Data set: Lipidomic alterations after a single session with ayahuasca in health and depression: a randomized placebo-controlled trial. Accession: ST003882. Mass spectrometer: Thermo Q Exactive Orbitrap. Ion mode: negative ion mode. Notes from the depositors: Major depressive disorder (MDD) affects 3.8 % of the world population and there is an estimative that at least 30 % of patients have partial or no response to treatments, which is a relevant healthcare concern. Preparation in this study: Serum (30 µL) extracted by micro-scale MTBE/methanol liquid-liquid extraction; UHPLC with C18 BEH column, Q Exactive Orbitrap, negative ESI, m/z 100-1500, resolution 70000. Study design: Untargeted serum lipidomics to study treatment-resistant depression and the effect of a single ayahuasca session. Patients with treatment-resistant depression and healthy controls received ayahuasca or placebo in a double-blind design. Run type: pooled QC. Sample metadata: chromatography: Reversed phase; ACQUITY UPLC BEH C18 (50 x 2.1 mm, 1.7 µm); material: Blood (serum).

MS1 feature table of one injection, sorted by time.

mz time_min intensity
159.1024 8.26 8.7e4
213.1136 8.26 8.5e4
465.4299 8.28 4.1e5
465.5731 8.28 3.6e5
762.5849 8.28 2.7e5
660.5530 8.28 1.9e5
437.0252 8.28 1.7e5
248.0800 8.28 1.7e5
415.2331 8.28 1.7e5
434.9328 8.28 1.6e5
833.5186 8.28 1.5e5
227.1289 8.28 1.3e5
371.1702 8.28 1.3e5
378.0590 8.28 1.1e5
315.1450 8.29 1.6e5
475.2534 8.29 1.3e5
315.9274 8.30 1.8e5
282.2521 8.30 1.6e5
141.0618 8.30 1.5e5
393.1710 8.30 1.3e5
366.2696 8.30 1.2e5
445.2670 8.31 2.2e5
331.1395 8.31 1.6e5
301.0107 8.31 1.2e5
844.6075 8.32 3.2e5
537.4873 8.32 2.2e5
466.2652 8.32 2.1e5
228.0455 8.32 1.8e5
224.9929 8.32 1.7e5
479.2872 8.32 1.6e5
239.1287 8.32 1.5e5
509.3502 8.32 1.4e5
173.1181 8.32 1.4e5
259.1187 8.32 1.4e5
532.2864 8.32 1.3e5
343.2121 8.32 1.2e5
495.3178 8.32 1.2e5
389.1819 8.32 1.2e5
359.2078 8.32 1.0e5
183.0047 8.32 8.6e4
391.3163 8.34 3.3e5
855.5896 8.34 2.4e5
280.2362 8.34 1.8e5
453.3941 8.34 1.4e5
257.1395 8.34 1.3e5
178.0954 8.34 1.3e5
687.5422 8.34 1.3e5
551.3430 8.34 1.3e5
394.9808 8.34 1.1e5
403.2331 8.34 1.1e5
466.0483 8.34 9.5e4
497.3159 8.35 2.9e5
285.0263 8.35 1.9e5
625.2868 8.35 1.6e5
257.1032 8.35 1.6e5
213.0153 8.35 1.5e5
203.0293 8.35 1.5e5
116.9286 8.35 1.3e5
390.2965 8.35 1.2e5
127.0764 8.35 8.1e4
202.0296 8.36 2.4e5
273.1343 8.36 2.4e5
336.9100 8.36 2.0e5
466.4335 8.36 1.8e5
257.2397 8.36 1.7e5
387.2031 8.36 1.4e5
203.9827 8.36 1.3e5
252.9789 8.36 1.2e5
134.8650 8.36 1.0e5
253.2174 8.37 2.3e5
174.9924 8.37 1.6e5
465.4104 8.37 1.1e5
369.3012 8.39 2.0e5
485.3068 8.39 1.9e5
140.9725 8.39 1.6e5
387.2742 8.39 1.1e5
463.2925 8.40 2.1e5
217.1080 8.40 1.9e5
793.5675 8.40 1.4e5
237.9928 8.41 2.1e5
588.3071 8.41 1.2e5
314.9158 8.41 1.2e5
215.1290 8.42 1.8e5
479.3065 8.42 1.2e5
481.2228 8.43 1.9e5
438.2780 8.43 1.7e5
665.3167 8.43 1.7e5
343.1760 8.43 1.0e5
141.0112 8.45 3.1e5
242.2207 8.45 2.9e5
506.2432 8.45 2.6e5
731.4772 8.45 2.0e5
621.2979 8.45 1.8e5
287.0448 8.45 1.4e5
141.0248 8.45 1.3e5
407.2650 8.46 3.1e5
775.6129 8.46 2.9e5
503.2132 8.46 2.8e5
241.1446 8.46 2.1e5
299.1497 8.46 1.9e5
